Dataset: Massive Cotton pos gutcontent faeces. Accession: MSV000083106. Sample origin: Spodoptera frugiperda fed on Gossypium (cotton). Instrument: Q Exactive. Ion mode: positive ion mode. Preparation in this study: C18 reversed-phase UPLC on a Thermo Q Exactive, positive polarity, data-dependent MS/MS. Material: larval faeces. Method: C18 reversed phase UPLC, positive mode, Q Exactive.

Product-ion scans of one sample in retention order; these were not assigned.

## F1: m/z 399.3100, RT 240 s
# DOMINANT
149.045 167.055 399.311
# INTERMEDIATE
132.932 216.928 216.943 355.805
# MINOR
131.038 169.219 377.657

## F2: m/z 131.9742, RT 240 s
# DOMINANT
99.004 122.019 131.974
# INTERMEDIATE
52.922 69.944 72.938 73.047 80.993 86.097 104.009 122.994

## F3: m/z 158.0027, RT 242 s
# DOMINANT
60.045 106.992 111.969 125.003
# INTERMEDIATE
70.942 78.998 95.974 97.008 113.984 116.986 129.979 139.963 158.003
# MINOR
54.948 84.960 98.976 101.087 116.976

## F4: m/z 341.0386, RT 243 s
# DOMINANT
115.037
# INTERMEDIATE
149.021 175.045 212.983 230.993 249.004 281.018
# MINOR
133.035 146.972 161.029 167.019 171.050 187.046 201.061 217.055 241.056 267.002 305.017

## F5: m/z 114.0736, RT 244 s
# DOMINANT
73.047 91.058
# INTERMEDIATE
72.938
# MINOR
50.001 71.033 77.004 79.054 80.041 90.948 97.012

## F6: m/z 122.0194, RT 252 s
# DOMINANT
122.019
# INTERMEDIATE
97.008 104.009
# MINOR
105.863

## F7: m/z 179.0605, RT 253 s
# DOMINANT
138.993 179.061
# INTERMEDIATE
120.982 161.050
# MINOR
71.017 84.960 86.993 128.951 132.082 135.003 138.034 143.039 147.044 156.009 162.009

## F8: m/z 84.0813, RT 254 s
# DOMINANT
53.003 56.050 84.081

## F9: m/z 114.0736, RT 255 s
# DOMINANT
73.047 91.058
# INTERMEDIATE
72.938
# MINOR
52.995 53.897 59.083 68.050 69.070 72.045 72.081 74.874 75.027 79.981 86.061 90.948 93.037 96.081 110.042

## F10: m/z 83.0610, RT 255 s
# DOMINANT
55.055 83.061
# MINOR
71.030

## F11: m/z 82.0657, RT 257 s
# DOMINANT
53.003
# INTERMEDIATE
52.057 53.998 67.990 75.971 82.066

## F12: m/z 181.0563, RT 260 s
# DOMINANT
84.960 181.056
# INTERMEDIATE
78.998 97.008 102.971 139.034 140.030 163.028 163.046 179.061
# MINOR
55.055 111.969 122.020 139.046 140.991 145.017 161.050 164.074

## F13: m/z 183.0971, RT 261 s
# DOMINANT
99.004 113.964
# INTERMEDIATE
72.938 80.993 97.969 131.974 141.959 142.026 159.969 181.056
# MINOR
56.943 90.948 97.008 105.034 140.030 141.033 154.908 164.970

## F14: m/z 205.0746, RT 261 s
# DOMINANT
84.960
# INTERMEDIATE
102.971 118.943 128.020 128.951 135.970 136.953 146.030 163.028 176.972 187.082
# MINOR
90.948 145.017 163.019 164.040 181.976 187.009 187.056

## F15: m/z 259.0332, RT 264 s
# DOMINANT
174.985 199.997 218.007
# INTERMEDIATE
156.974 181.057 217.012 217.032 241.022
# MINOR
133.951 154.969 176.981 199.001 219.250 235.054 239.027 243.917 259.033

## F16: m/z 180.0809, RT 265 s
# DOMINANT
84.960 133.975 138.034 143.997 162.007
# INTERMEDIATE
97.992 101.950 102.971 120.024 140.030
# MINOR
88.076 90.948 114.957 116.002 117.980 119.961 134.012 180.080

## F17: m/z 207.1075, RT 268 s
# DOMINANT
86.993 105.004 147.050
# INTERMEDIATE
68.983 84.960 88.953 118.943 123.014 129.040 165.061 189.097
# MINOR
86.956 115.039 136.953 147.990 148.028 166.000 179.061

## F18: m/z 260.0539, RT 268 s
# DOMINANT
199.997 218.007
# INTERMEDIATE
159.969 174.985 175.985 177.980 260.054
# MINOR
93.063 115.979 116.867 142.170 181.892 181.986 203.996 218.983 219.031 245.101

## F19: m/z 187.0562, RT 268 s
# DOMINANT
146.030
# INTERMEDIATE
84.960 100.025 116.952 118.035 119.975 128.019 145.035 159.061 164.040
# MINOR
86.993 105.004 117.960 118.967 134.962 136.045 141.051 163.965

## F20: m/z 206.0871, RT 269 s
# DOMINANT
128.019 146.030
# INTERMEDIATE
84.960 116.952 119.975 147.080 157.991 164.040 182.981
# MINOR
85.964 86.957 106.985 118.035 129.021 134.975 140.030 163.940 188.083

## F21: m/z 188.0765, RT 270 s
# DOMINANT
128.019 146.030
# INTERMEDIATE
86.993 100.025 105.004 118.035 136.046 147.030 147.050 164.040
# MINOR
68.983 82.014 110.009 113.964 123.014 129.020 165.042 165.061

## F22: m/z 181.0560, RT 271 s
# DOMINANT
84.960 97.008 181.056
# INTERMEDIATE
78.998 102.971 139.035 140.030 145.017 163.028 163.046 179.061
# MINOR
111.969 120.981 122.020 140.991 161.050

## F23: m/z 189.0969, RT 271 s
# DOMINANT
86.993 105.004 147.050
# INTERMEDIATE
68.983 123.014 147.031 148.027 165.061
# MINOR
101.026 115.039 120.033 121.973 129.020 129.040 130.017 146.030 165.041 166.038

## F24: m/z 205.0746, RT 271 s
# DOMINANT
84.960
# INTERMEDIATE
102.971 118.943 135.970 136.953 146.030 163.028 187.081
# MINOR
74.953 90.948 105.004 128.019 128.951 145.017 145.035 176.972 186.965 187.056

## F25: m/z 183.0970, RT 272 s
# DOMINANT
99.004 113.964
# INTERMEDIATE
80.993 97.969 131.974 141.959 159.969
# MINOR
56.943 72.938 78.998 90.948 97.008 117.014 140.030 141.033 142.025 164.970 181.057

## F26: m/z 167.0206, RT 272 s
# DOMINANT
84.960
# INTERMEDIATE
78.998 88.953 88.991 97.008 102.971 106.992 107.001 125.003 148.977 149.047
# MINOR
106.963 107.086 120.981 121.101 125.011 125.986 149.096

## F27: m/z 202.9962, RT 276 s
# DOMINANT
84.960 143.997 162.007
# INTERMEDIATE
97.992 102.971 116.002 133.975
# MINOR
56.965 113.964 118.943 134.013 141.959 151.985 161.012 161.969 179.980 180.018 184.969

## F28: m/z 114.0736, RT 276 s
# DOMINANT
72.938 73.047 90.948 91.058

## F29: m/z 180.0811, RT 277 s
# DOMINANT
84.960 133.975 138.034 143.997 162.007
# INTERMEDIATE
97.992 102.971 116.002 117.980 118.943 120.024 140.030
# MINOR
90.948 114.957 115.964 119.943 151.986 161.969

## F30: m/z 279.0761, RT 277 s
# DOMINANT
159.969 177.980 203.995
# INTERMEDIATE
95.086 115.979 131.974 147.903 149.024 173.013 176.972 183.803 209.964 219.019 219.032 230.757 236.948 237.908 247.064

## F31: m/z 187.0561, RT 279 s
# DOMINANT
128.019 146.030
# INTERMEDIATE
84.960 100.025 105.004 116.952 117.960 118.035 118.968 119.975 145.035 159.061 163.965 164.040
# MINOR
86.993 117.040 134.962 163.045

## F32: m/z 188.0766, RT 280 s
# DOMINANT
128.019 146.030
# INTERMEDIATE
86.993 100.025 105.004 110.009 118.035 136.046 147.031 147.050 164.040
# MINOR
68.983 101.025 113.964 123.014 129.020 165.042 165.061

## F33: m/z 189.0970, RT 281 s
# DOMINANT
86.993 105.004 147.050
# INTERMEDIATE
68.983 123.014 147.031 148.027 165.061
# MINOR
84.960 115.039 120.033 121.973 129.020 129.040 130.017 146.030 152.953 166.038

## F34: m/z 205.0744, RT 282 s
# DOMINANT
84.960
# INTERMEDIATE
90.948 102.971 118.943 135.970 136.953 146.030 163.028 187.081
# MINOR
74.953 105.004 128.951 131.019 145.017 145.035 176.972 181.038 186.965

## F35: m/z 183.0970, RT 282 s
# DOMINANT
99.004 113.964
# INTERMEDIATE
80.993 97.969 131.974 141.959 159.969
# MINOR
56.943 72.938 84.960 90.948 97.008 105.034 117.014 140.030 142.025 164.970 181.057

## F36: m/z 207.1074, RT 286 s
# DOMINANT
86.993 105.004 147.050
# INTERMEDIATE
68.983 84.960 118.943 123.014 129.040 136.953 165.061
# MINOR
64.948 84.048 94.074 107.001 148.027 161.012 189.043 189.097

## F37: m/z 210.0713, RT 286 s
# DOMINANT
140.030 168.025
# INTERMEDIATE
55.935 90.948 102.948 130.979 147.029 149.941 150.014 157.013 163.976 167.951 169.933 183.912 186.965 191.941 193.071 201.922

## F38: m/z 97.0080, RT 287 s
# DOMINANT
78.998 97.008
# INTERMEDIATE
55.055 60.987
# MINOR
69.045

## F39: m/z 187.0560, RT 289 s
# DOMINANT
119.975 128.019 146.030
# INTERMEDIATE
84.960 100.025 105.004 116.952 117.960 118.035 118.968 134.962 145.035 159.061 163.965 164.040
# MINOR
86.993 141.983 145.954

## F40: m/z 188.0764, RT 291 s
# DOMINANT
128.019 146.030
# INTERMEDIATE
86.993 100.025 105.004 110.009 118.035 136.045 147.031 147.050 164.040 165.061
# MINOR
68.983 82.014 86.956 113.964 123.014 129.020

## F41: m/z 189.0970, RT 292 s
# DOMINANT
86.993 105.004 147.050
# INTERMEDIATE
68.983 123.014 129.020 147.031 148.028 165.061
# MINOR
84.960 106.004 119.036 121.973 129.040 130.017 146.030 148.051 170.963

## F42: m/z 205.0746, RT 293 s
# DOMINANT
84.960
# INTERMEDIATE
102.971 118.943 135.970 136.953 163.028 176.972 187.082
# MINOR
74.953 86.993 90.948 105.004 128.951 131.019 145.017 145.035 146.030 186.965

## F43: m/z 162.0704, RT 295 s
# DOMINANT
84.960
# INTERMEDIATE
102.971 117.980 120.024 143.997
# MINOR
97.008 97.992 114.957 115.964 116.002 116.972 120.981 125.986 132.967 133.975 134.012 139.035 144.138

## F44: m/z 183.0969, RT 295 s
# DOMINANT
99.004 113.964
# INTERMEDIATE
72.938 80.993 97.969 131.974 141.959 159.969 164.970
# MINOR
56.943 78.998 90.948 97.008 105.034 118.943 140.030 141.033 142.025

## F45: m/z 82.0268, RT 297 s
# DOMINANT
53.003
# INTERMEDIATE
53.998 67.990 80.058

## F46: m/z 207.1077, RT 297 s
# DOMINANT
86.993 105.004 147.050
# INTERMEDIATE
68.983 74.953 84.960 88.953 118.943 129.040 136.953 165.033 165.061 189.079
# MINOR
72.967 123.014 147.024 148.906 166.001

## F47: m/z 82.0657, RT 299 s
# DOMINANT
53.003
# INTERMEDIATE
53.998 67.990 78.060 80.058 82.066

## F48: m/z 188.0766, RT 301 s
# DOMINANT
128.019 146.030 147.050
# INTERMEDIATE
68.983 86.993 100.025 105.004 110.009 113.964 118.035 136.046 147.031 164.040 165.061
# MINOR
82.014 97.969 123.014 129.040

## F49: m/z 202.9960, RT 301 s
# DOMINANT
84.960 133.975 143.997 162.007
# INTERMEDIATE
97.992 102.971 113.964 116.002 161.969 179.980 180.018 184.969
# MINOR
118.943 131.975 136.953 141.959 151.985 175.064

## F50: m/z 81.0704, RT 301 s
# DOMINANT
79.055 81.070
# INTERMEDIATE
53.039
# MINOR
50.971 55.989

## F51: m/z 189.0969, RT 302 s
# DOMINANT
86.993 105.004 147.050
# INTERMEDIATE
68.983 121.973 123.014 147.031 148.027 165.061
# MINOR
87.994 88.953 118.950 119.957 120.965 128.019 129.020 129.040 130.017

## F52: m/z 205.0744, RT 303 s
# DOMINANT
84.960
# INTERMEDIATE
74.953 90.948 102.971 105.004 118.943 128.951 135.970 136.953 145.035 146.030 163.028 176.972 186.965 187.081
# MINOR
86.993 145.017 168.925

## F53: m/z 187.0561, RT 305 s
# DOMINANT
116.952 119.975 146.030
# INTERMEDIATE
84.960 86.993 100.025 105.004 117.960 118.035 118.968 128.019 134.962 141.983 145.035 145.954 163.965 164.040 168.925

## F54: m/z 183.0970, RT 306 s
# DOMINANT
99.004 113.964 141.959
# INTERMEDIATE
72.938 80.993 97.969 131.974 159.969
# MINOR
56.943 78.998 90.948 97.008 105.034 118.943 130.966 141.050 148.977 164.970

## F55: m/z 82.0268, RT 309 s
# DOMINANT
53.003
# INTERMEDIATE
53.998 54.043 67.990 80.058

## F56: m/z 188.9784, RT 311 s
# DOMINANT
86.993 105.004 147.050
# INTERMEDIATE
68.983 121.973 123.014 147.031 148.027 165.061
# MINOR
88.953 106.004 119.957 128.019 129.020 129.040 130.017 146.030 170.963

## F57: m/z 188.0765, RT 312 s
# DOMINANT
86.993 105.004 128.019 146.030 147.050
# INTERMEDIATE
68.983 100.025 110.009 113.964 118.035 147.031 164.040 165.061
# MINOR
120.975 123.014 141.958 159.970 165.041

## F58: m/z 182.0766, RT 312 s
# DOMINANT
140.030
# INTERMEDIATE
84.960 122.019 135.970 163.940
# MINOR
51.000 55.935 85.964 96.972 97.008 105.935 108.957 112.967 119.975 135.945 140.961 158.972 163.965

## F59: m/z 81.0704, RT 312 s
# DOMINANT
79.055 81.070
# INTERMEDIATE
53.039
# MINOR
51.518 56.783 60.364 63.762 72.678 73.390 75.196 75.407

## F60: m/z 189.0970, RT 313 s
# DOMINANT
86.993 105.004 147.050
# INTERMEDIATE
68.983 121.973 123.014 147.031 148.027 148.051 165.061 165.962
# MINOR
68.095 73.087 84.960 106.004 129.020 129.040 170.963

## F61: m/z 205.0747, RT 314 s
# DOMINANT
84.960 118.943
# INTERMEDIATE
74.953 90.948 102.971 105.004 128.951 135.970 136.953 146.030 163.028 176.972 186.965 187.082
# MINOR
86.993 131.019 145.034 146.961

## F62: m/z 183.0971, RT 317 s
# DOMINANT
99.004 113.964 141.959
# INTERMEDIATE
72.938 80.993 97.969 131.974 159.969 164.970
# MINOR
56.943 74.953 90.948 97.008 105.034 115.979 118.943 130.966

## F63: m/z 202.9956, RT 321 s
# DOMINANT
84.960 133.975 143.997 162.007
# INTERMEDIATE
56.965 97.992 102.971 113.964 118.943 136.953 151.985 159.969 161.969 179.980 184.970 184.978
# MINOR
128.986 131.019

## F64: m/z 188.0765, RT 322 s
# DOMINANT
86.993 105.004 128.019 146.030 147.050
# INTERMEDIATE
68.983 82.014 100.025 110.009 113.964 118.035 119.975 123.014 141.958 147.031 164.041 165.061
# MINOR
136.045

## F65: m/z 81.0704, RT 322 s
# DOMINANT
79.055 81.070
# INTERMEDIATE
53.039
# MINOR
53.069 58.902

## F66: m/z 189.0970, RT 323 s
# DOMINANT
86.993 105.004 147.050
# INTERMEDIATE
68.983 118.950 121.973 123.014 129.020 147.031 148.027 148.052 152.952 165.061 170.963
# MINOR
84.960 106.004 120.965 165.962

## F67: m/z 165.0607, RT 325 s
# DOMINANT
86.993 105.004 147.050
# INTERMEDIATE
68.983 74.953 90.948 118.943 123.014 136.953 165.061
# MINOR
84.960 86.956 86.964 109.101 122.020 123.023 129.040 147.024

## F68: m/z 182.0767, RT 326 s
# DOMINANT
140.030 163.940
# INTERMEDIATE
55.935 84.960 105.935 112.967 118.943 122.019 123.945 135.945 135.970 140.962 153.956
# MINOR
68.926 84.906 97.008 119.975 158.972

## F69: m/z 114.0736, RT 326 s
# DOMINANT
72.938 73.047 91.058
# INTERMEDIATE
90.948 96.081
# MINOR
52.011 55.935 56.944 72.081 97.105 108.959

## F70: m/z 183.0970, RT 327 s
# DOMINANT
99.004 113.964 141.959
# INTERMEDIATE
72.938 97.969 131.974 159.969 164.970
# MINOR
56.943 74.953 80.993 88.933 90.948 105.034 118.943 130.967 136.953 148.977

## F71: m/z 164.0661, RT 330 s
# DOMINANT
122.019 146.030
# INTERMEDIATE
55.935 84.960 85.964 104.009 116.952 117.959 118.035 118.968 119.975 128.019 134.962
# MINOR
74.953 90.948 105.935 123.945 135.945

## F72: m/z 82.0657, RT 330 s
# DOMINANT
53.003
# INTERMEDIATE
53.998 67.990 71.030 82.066
# MINOR
52.019 52.021 59.011 78.009

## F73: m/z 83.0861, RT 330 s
# DOMINANT
55.055
# INTERMEDIATE
83.086
# MINOR
52.060 53.003 53.039

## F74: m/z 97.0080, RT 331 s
# DOMINANT
78.998 97.008
# INTERMEDIATE
60.987 69.045 79.055
